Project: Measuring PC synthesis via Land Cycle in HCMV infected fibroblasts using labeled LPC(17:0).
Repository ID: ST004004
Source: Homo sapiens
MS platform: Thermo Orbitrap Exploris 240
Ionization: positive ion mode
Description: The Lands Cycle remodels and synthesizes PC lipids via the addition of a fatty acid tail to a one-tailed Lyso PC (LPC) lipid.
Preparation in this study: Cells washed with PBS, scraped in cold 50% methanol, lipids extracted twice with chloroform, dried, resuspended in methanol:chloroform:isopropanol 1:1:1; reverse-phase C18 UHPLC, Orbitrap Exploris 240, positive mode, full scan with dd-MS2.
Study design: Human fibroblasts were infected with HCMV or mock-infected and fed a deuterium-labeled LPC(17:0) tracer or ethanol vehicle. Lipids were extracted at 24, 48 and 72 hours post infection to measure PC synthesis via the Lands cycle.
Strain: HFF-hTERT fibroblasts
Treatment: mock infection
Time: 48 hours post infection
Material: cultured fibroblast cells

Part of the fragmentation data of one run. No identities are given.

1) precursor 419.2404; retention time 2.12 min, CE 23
|mass/charge|Rel. Int.|
|---|---|
|419.2401|9999|

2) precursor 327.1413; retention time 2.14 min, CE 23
|mass/charge|Rel. Int.|
|---|---|
|271.0785|120|
|327.1413|9999|

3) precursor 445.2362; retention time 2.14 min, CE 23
|mass/charge|Rel. Int.|
|---|---|
|57.9214|63|
|95.0609|62|
|193.0364|61|
|193.0491|99|
|200.1739|74|
|290.1566|61|
|337.7901|67|
|359.0279|207|
|383.3517|67|
|445.2367|9999|

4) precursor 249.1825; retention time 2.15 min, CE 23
|mass/charge|Rel. Int.|
|---|---|
|82.9039|116|
|94.9330|105|
|158.8978|111|
|165.1860|102|
|167.0431|90|
|200.1778|120|
|232.0751|112|
|249.1827|9999|

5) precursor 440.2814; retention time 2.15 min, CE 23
|mass/charge|Rel. Int.|
|---|---|
|107.0511|104|
|149.0601|226|
|219.1751|170|
|252.2343|120|
|310.1334|263|
|311.1297|9999|
|312.1327|178|
|373.2300|110|
|425.9517|473|
|426.9485|292|
|440.2815|1199|

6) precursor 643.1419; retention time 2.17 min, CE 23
|mass/charge|Rel. Int.|
|---|---|
|643.1414|9999|

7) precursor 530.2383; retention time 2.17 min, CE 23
|mass/charge|Rel. Int.|
|---|---|
|64.9496|2428|
|110.8455|2209|
|199.1527|2705|
|396.7811|2320|
|498.9337|9999|

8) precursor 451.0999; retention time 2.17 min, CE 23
|mass/charge|Rel. Int.|
|---|---|
|451.0997|9999|

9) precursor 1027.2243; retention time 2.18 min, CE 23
|mass/charge|Rel. Int.|
|---|---|
|192.2334|597|
|194.2166|654|
|218.7570|747|
|375.0107|618|
|451.1005|2459|
|455.3531|685|
|599.1153|9999|
|600.1202|2605|
|610.5551|794|
|643.1395|1731|
|860.1183|726|
|1027.2203|862|

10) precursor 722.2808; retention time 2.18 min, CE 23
|mass/charge|Rel. Int.|
|---|---|
|79.8949|3540|
|92.0214|3134|
|102.1277|6332|
|139.1758|3261|
|303.9504|3447|
|357.9867|3071|
|584.3242|3361|
|600.1207|9999|

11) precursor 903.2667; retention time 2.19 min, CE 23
|mass/charge|Rel. Int.|
|---|---|
|210.1969|1261|
|213.7931|1282|
|327.1424|2939|
|440.4703|1439|
|599.1171|9999|
|600.1199|2685|
|765.7303|1380|

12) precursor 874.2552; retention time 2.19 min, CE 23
|mass/charge|Rel. Int.|
|---|---|
|193.0499|416|
|205.7956|105|
|237.0760|373|
|244.0465|112|
|599.1154|355|
|813.2037|341|
|825.6483|124|
|857.2285|9999|
|858.2354|545|

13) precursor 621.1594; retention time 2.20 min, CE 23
|mass/charge|Rel. Int.|
|---|---|
|149.0235|1699|
|150.0265|720|
|193.0497|4360|
|194.0528|2329|
|195.0542|525|
|237.0756|813|
|238.0783|495|
|239.0808|339|
|538.5157|305|
|577.1328|487|
|578.1362|1339|
|579.1398|9999|
|608.0182|324|

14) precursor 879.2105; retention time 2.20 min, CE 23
|mass/charge|Rel. Int.|
|---|---|
|183.8548|266|
|302.1996|276|
|375.3474|254|
|385.3614|277|
|599.1161|1451|
|646.7236|314|
|666.1820|285|
|873.6840|310|
|879.2108|9999|

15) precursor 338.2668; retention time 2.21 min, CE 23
|mass/charge|Rel. Int.|
|---|---|
|187.1837|88|
|192.9620|95|
|207.2660|84|
|213.9123|96|
|256.0421|89|
|338.2669|9999|

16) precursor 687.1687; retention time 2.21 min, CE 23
|mass/charge|Rel. Int.|
|---|---|
|86.8839|122|
|301.0358|125|
|356.0721|261|
|357.0681|294|
|358.0673|251|
|360.0271|182|
|363.0086|142|
|428.8703|134|
|430.0887|280|
|431.0879|484|
|432.0862|678|
|633.6347|151|
|687.1680|9999|

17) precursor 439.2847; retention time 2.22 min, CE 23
|mass/charge|Rel. Int.|
|---|---|
|104.8911|419|
|149.0603|575|
|175.0368|455|
|219.1758|457|
|310.1334|9999|
|311.1302|2900|
|413.0760|453|
|424.9514|5390|
|425.9515|1246|
|439.2857|1817|

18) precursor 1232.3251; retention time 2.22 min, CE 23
|mass/charge|Rel. Int.|
|---|---|
|193.0498|1976|
|233.8212|513|
|237.0753|3100|
|264.9636|530|
|385.0931|1294|
|429.1185|2474|
|577.1357|1398|
|599.1149|9999|
|600.1166|3088|
|601.1242|674|
|621.1593|2754|
|769.1748|778|
|813.2013|1886|
|857.2281|605|
|961.2227|993|
|1005.2471|1920|
|1153.2614|1057|
|1197.2921|1993|

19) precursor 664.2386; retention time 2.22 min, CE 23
|mass/charge|Rel. Int.|
|---|---|
|91.9643|3215|
|136.0065|2920|
|193.0494|6791|
|273.9405|3554|
|328.7380|3335|
|331.9163|3069|
|390.9403|3093|
|525.5866|3332|
|577.1332|9999|
|621.1606|7187|

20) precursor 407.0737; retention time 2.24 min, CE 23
|mass/charge|Rel. Int.|
|---|---|
|407.0736|9999|

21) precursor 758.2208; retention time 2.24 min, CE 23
|mass/charge|Rel. Int.|
|---|---|
|82.0031|812|
|92.0447|754|
|128.1221|751|
|149.0448|1217|
|209.2467|815|
|221.0843|2090|
|225.0433|889|
|239.0953|2091|
|260.1029|861|
|281.0504|4028|
|282.0511|1477|
|295.3259|895|
|299.0618|9999|
|300.0621|5707|
|300.8043|939|
|321.9180|879|
|341.0182|1241|
|355.0698|2751|
|356.0701|2116|
|359.0290|3108|
|360.0309|2309|
|415.0363|3220|
|416.0370|3391|
|429.0882|3845|
|430.0882|4870|
|503.1083|2510|
|504.1079|4550|
|514.7766|860|
|599.1158|1291|
|629.2543|780|

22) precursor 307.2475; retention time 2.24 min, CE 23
|mass/charge|Rel. Int.|
|---|---|
|58.0242|1922|
|81.0250|2381|
|81.0992|2145|
|186.0288|1981|
|202.0890|3703|
|292.9988|9999|

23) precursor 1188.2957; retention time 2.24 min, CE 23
|mass/charge|Rel. Int.|
|---|---|
|149.0238|758|
|168.8503|570|
|193.0495|5087|
|237.0757|2959|
|321.1822|655|
|385.0922|4736|
|396.4668|656|
|426.3530|581|
|429.1177|3039|
|577.1329|4489|
|599.1157|9999|
|600.1191|3069|
|621.1589|3056|
|769.1782|2580|
|813.2058|1811|
|961.2142|3869|
|1005.2501|1930|
|1109.2400|1148|
|1153.2615|2998|

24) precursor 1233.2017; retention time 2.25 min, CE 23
|mass/charge|Rel. Int.|
|---|---|
|193.0499|556|
|202.0887|330|
|215.9220|222|
|219.7560|225|
|237.0762|853|
|429.1173|965|
|430.1223|345|
|451.1045|211|
|496.2005|213|
|577.1378|274|
|599.1157|9999|
|600.1179|1615|
|621.1617|562|
|622.1615|250|
|657.0758|769|
|659.3168|206|
|688.5410|218|
|769.1723|278|
|770.1774|244|
|777.2830|210|
|813.2075|271|
|814.2025|264|
|842.3699|197|
|989.7474|236|
|1005.2430|337|
|1006.2469|456|
|1050.2838|227|
|1154.2668|362|
|1198.2986|721|

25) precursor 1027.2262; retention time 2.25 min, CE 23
|mass/charge|Rel. Int.|
|---|---|
|157.8807|985|
|178.8723|964|
|202.0887|1457|
|265.1487|976|
|306.7655|1710|
|453.1092|901|
|599.1152|9999|
|600.1189|3303|
|601.1217|1584|
|995.6195|981|

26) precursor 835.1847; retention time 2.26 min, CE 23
|mass/charge|Rel. Int.|
|---|---|
|258.8184|2993|
|258.8360|3027|
|279.1548|1279|
|293.1609|1477|
|355.0709|1904|
|356.0729|2334|
|357.0684|3725|
|460.9994|1809|
|599.1154|9999|
|605.0772|1468|
|651.3453|1565|
|835.1815|9867|

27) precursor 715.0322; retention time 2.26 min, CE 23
|mass/charge|Rel. Int.|
|---|---|
|87.0376|6157|
|111.1437|7162|
|114.8454|6093|
|315.2184|6327|
|335.0499|5292|
|599.1163|9999|
|655.3238|6450|

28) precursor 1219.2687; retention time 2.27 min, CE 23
|mass/charge|Rel. Int.|
|---|---|
|126.9961|168|
|135.0516|182|
|158.1595|219|
|214.9425|249|
|218.9811|181|
|242.8807|178|
|348.8853|231|
|351.8651|190|
|383.8758|177|
|493.2546|190|
|494.2502|192|
|505.5541|201|
|599.1156|4948|
|600.1178|838|
|643.1415|9999|
|644.1468|552|
|644.4388|194|

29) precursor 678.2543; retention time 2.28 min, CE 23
|mass/charge|Rel. Int.|
|---|---|
|77.9061|7179|
|77.9763|7480|
|102.1274|9999|
|130.9427|7319|
|148.1517|7529|
|356.2895|7550|
|457.1039|8523|

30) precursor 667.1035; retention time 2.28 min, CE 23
|mass/charge|Rel. Int.|
|---|---|
|90.9767|1514|
|105.9412|487|
|132.9381|498|
|329.8284|610|
|439.4238|499|
|579.1388|1487|
|599.1161|9999|
|600.1178|658|
|623.1709|635|

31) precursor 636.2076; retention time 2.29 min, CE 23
|mass/charge|Rel. Int.|
|---|---|
|108.8439|8712|
|111.0208|7848|
|159.0853|8331|
|188.1046|8374|
|229.7747|8524|
|541.4047|9999|

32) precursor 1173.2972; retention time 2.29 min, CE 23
|mass/charge|Rel. Int.|
|---|---|
|127.9012|593|
|159.1978|585|
|172.0632|612|
|599.1162|9999|
|600.1183|3098|
|645.2809|654|
|757.2902|588|

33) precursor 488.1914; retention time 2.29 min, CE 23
|mass/charge|Rel. Int.|
|---|---|
|120.0373|9271|
|134.1755|9166|
|160.0426|8104|
|267.0128|9280|
|330.8419|8784|
|464.7235|9999|

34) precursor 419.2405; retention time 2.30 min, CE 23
|mass/charge|Rel. Int.|
|---|---|
|363.1717|51|
|419.2399|9999|

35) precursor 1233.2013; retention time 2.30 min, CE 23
|mass/charge|Rel. Int.|
|---|---|
|236.7279|517|
|273.7571|439|
|295.1710|526|
|504.4104|578|
|599.1156|9999|
|600.1185|5854|
|601.1213|968|
|602.1238|508|
|659.0734|703|
|661.0869|1643|
|828.7122|510|

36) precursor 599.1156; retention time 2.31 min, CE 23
|mass/charge|Rel. Int.|
|---|---|
|599.1154|9999|

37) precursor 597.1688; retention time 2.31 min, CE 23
|mass/charge|Rel. Int.|
|---|---|
|193.0496|153|
|579.1401|889|
|580.1423|9999|

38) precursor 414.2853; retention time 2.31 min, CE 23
|mass/charge|Rel. Int.|
|---|---|
|57.9518|6350|
|149.8495|7175|
|213.0690|5593|
|276.2685|6386|
|285.1328|9999|

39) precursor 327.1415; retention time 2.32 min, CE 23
|mass/charge|Rel. Int.|
|---|---|
|271.0792|148|
|327.1414|9999|

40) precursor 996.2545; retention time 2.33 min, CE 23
|mass/charge|Rel. Int.|
|---|---|
|104.1148|624|
|149.0236|893|
|193.0494|9999|
|225.1107|545|
|237.0755|4419|
|241.0372|552|
|284.1766|605|
|302.9447|576|
|323.0654|577|
|385.0918|7724|
|429.1187|3003|
|454.9186|692|
|577.1338|5854|
|599.1154|3640|
|600.1249|657|
|621.1609|2634|
|624.7556|655|
|769.1740|5561|
|813.2028|2715|
|961.2167|6591|
